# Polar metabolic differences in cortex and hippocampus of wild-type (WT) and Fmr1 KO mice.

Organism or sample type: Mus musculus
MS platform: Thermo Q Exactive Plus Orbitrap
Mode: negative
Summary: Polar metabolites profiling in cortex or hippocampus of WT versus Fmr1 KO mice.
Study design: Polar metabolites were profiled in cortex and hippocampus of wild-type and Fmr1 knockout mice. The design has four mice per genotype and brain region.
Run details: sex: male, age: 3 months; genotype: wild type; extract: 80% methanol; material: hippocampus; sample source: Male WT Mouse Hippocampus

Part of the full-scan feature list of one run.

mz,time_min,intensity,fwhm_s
806.051,3.90,5.0e4,39
204.033,3.90,3.1e4,17
604.286,3.91,1.3e5,29
805.717,3.93,1.1e5,17
610.792,3.93,3.5e4,27
129.091,3.95,2.3e5,56
603.784,3.95,1.7e5,29
204.066,3.95,6.3e4,22
266.151,3.95,2.9e4,55
91.029,3.98,3.0e5,6
143.107,3.98,2.7e5,7
157.051,3.98,2.4e5,6
82.028,3.98,2.4e5,6
148.051,3.98,2.3e5,6
92.024,3.98,2.1e5,42
134.035,3.98,2.0e5,6
159.067,3.98,2.0e5,6
150.066,3.98,1.9e5,6
186.078,3.98,1.6e5,6
107.024,3.98,1.6e5,6
124.051,3.98,1.4e5,6
198.078,3.98,1.3e5,6
110.035,3.98,1.0e5,6
138.066,3.98,1.0e5,6
173.046,3.98,9.2e4,6
114.018,3.98,9.0e4,6
146.035,3.98,7.8e4,6
99.019,3.98,7.7e4,6
96.055,3.98,6.8e4,6
238.108,3.98,6.3e4,88
134.071,3.98,5.9e4,6
135.055,3.98,5.8e4,7
164.046,3.98,5.5e4,4
166.061,3.98,4.6e4,7
108.038,3.98,4.5e4,43
127.050,3.98,3.9e4,17
149.060,3.98,3.1e4,61
304.097,4.00,4.7e4,25
136.990,4.00,3.7e4,27
133.995,4.00,3.7e4,10
771.932,4.00,3.2e4,19
212.002,4.02,1.6e5,17
187.108,4.02,6.1e4,49
155.070,4.02,4.8e4,23
162.957,4.02,3.4e4,36
173.117,4.02,3.2e4,16
162.022,4.02,3.0e4,24
302.066,4.05,2.3e5,26
116.927,4.05,9.4e4,172
805.382,4.05,6.4e4,20
134.096,4.05,4.4e4,19
312.095,4.05,6.8e4,20
252.088,4.07,7.2e4,26
447.045,4.07,4.8e4,26
96.008,4.07,4.4e4,12
234.044,4.07,3.9e4,27
578.266,4.07,3.8e4,27
592.282,4.07,3.7e4,26
77.968,4.07,3.6e4,42
215.103,4.07,3.5e4,48
184.062,4.07,3.3e4,10
150.030,4.07,3.2e4,10
170.081,4.07,3.1e4,7
366.015,4.07,2.9e4,22
919.989,4.07,2.9e4,16
577.151,4.08,5.2e4,23
526.019,4.08,3.9e4,32
234.077,4.08,3.2e4,18
192.033,4.10,2.3e5,29
448.041,4.10,1.9e5,33
103.039,4.10,1.2e5,16
114.055,4.10,1.1e5,43
267.093,4.10,5.9e4,16
535.192,4.10,4.7e4,19
210.078,4.10,3.9e4,9
637.161,4.12,9.3e4,22
325.108,4.12,4.9e4,29
213.089,4.12,3.5e4,9
121.028,4.14,2.7e5,42
534.190,4.14,2.4e5,20
555.169,4.14,1.4e5,22
222.077,4.14,6.9e4,30
477.178,4.14,6.7e4,26
258.146,4.14,5.1e4,27
455.133,4.14,3.6e4,32
717.694,4.14,3.5e4,23
133.040,4.14,3.2e4,9
134.051,4.17,1.4e5,13
217.119,4.17,1.3e5,32
304.063,4.17,7.5e4,29
304.046,4.17,6.7e4,29
139.006,4.17,5.7e4,33
303.070,4.17,3.8e4,19
722.353,4.17,3.6e4,9
350.072,4.17,3.5e4,24
134.055,4.17,3.4e4,7
332.061,4.17,3.2e4,25
168.066,4.17,3.0e4,32
507.183,4.17,3.0e4,22
91.029,4.19,2.2e5,9
309.113,4.19,1.5e5,43
328.064,4.19,8.6e4,37
156.028,4.19,4.3e4,32
449.042,4.19,3.8e4,28
122.043,4.19,3.6e4,9
456.131,4.19,3.4e4,17
556.172,4.19,3.4e4,20
504.222,4.20,4.7e4,23
87.007,4.22,2.0e5,13
103.039,4.22,1.7e5,16
493.186,4.22,8.7e4,20
134.031,4.22,4.3e4,10
485.201,4.24,1.4e5,20
134.042,4.24,8.6e4,7
188.092,4.24,7.3e4,49
805.382,4.24,4.7e4,13
549.848,4.24,2.9e4,4
143.107,4.26,2.8e5,7
168.049,4.26,5.1e4,191
223.075,4.26,4.0e4,21
329.085,4.27,8.4e4,22
232.925,4.27,4.6e4,4
105.045,4.29,1.8e5,9
119.060,4.29,6.2e4,14
220.107,4.29,5.3e4,42
116.024,4.29,4.5e4,13
89.013,4.29,4.1e4,12
220.101,4.29,4.0e4,22
150.030,4.29,3.6e4,12
224.094,4.29,2.9e4,14
189.033,4.31,1.3e5,23
146.081,4.31,9.4e4,43
172.062,4.31,7.6e4,13
213.089,4.31,5.0e4,13
210.078,4.31,4.5e4,13
164.082,4.31,3.9e4,13
184.062,4.31,3.8e4,12
164.046,4.31,3.2e4,24
158.046,4.31,3.0e4,10
400.055,4.34,5.9e4,29
200.094,4.34,3.0e4,13
237.055,4.34,3.0e4,30
87.007,4.36,3.0e5,4
322.077,4.36,1.3e5,36
104.016,4.36,7.7e4,19
155.045,4.36,5.8e4,29
208.028,4.36,4.1e4,23
174.066,4.36,3.1e4,12
196.062,4.36,3.0e4,13
437.214,4.38,9.5e4,29
216.089,4.38,4.4e4,13
161.082,4.38,4.2e4,13
188.939,4.38,3.4e4,29
143.107,4.41,2.9e5,7
185.012,4.41,3.6e4,23
122.966,4.41,3.6e4,17
151.984,4.41,3.3e4,12
344.147,4.41,3.2e4,35
281.099,4.43,4.5e4,30
806.051,4.43,3.4e4,4
172.957,4.46,9.7e4,101
240.085,4.46,8.8e4,22
154.946,4.46,5.5e4,37
321.081,4.46,3.5e4,36
204.913,4.48,3.0e4,23
258.921,4.48,3.3e4,23
218.092,4.50,3.7e4,36
74.992,4.50,3.5e4,35
718.028,4.50,3.1e4,13
262.067,4.50,3.1e4,22
143.107,4.53,2.6e5,13
119.024,4.53,5.5e4,9
188.056,4.53,4.9e4,30
183.067,4.53,4.7e4,9
116.024,4.53,4.7e4,7
161.082,4.53,4.6e4,7
135.055,4.53,4.1e4,14
158.071,4.53,3.9e4,7
144.029,4.53,3.8e4,27
251.079,4.53,3.5e4,21
111.008,4.53,3.5e4,45
158.046,4.53,3.4e4,6
100.984,4.53,3.0e4,69
88.039,4.55,2.8e5,13
172.062,4.55,7.3e4,7
249.055,4.55,5.9e4,27
213.089,4.55,5.5e4,9
201.077,4.55,4.7e4,22
156.056,4.55,4.4e4,7
221.030,4.55,3.9e4,22
164.082,4.55,3.3e4,7
174.066,4.55,3.2e4,7
135.066,4.55,3.2e4,22
191.057,4.55,3.0e4,6
145.051,4.58,2.9e5,9
91.029,4.58,2.4e5,6
148.051,4.58,1.9e5,9
105.045,4.58,1.6e5,14
134.035,4.58,1.6e5,10
133.051,4.58,1.5e5,10
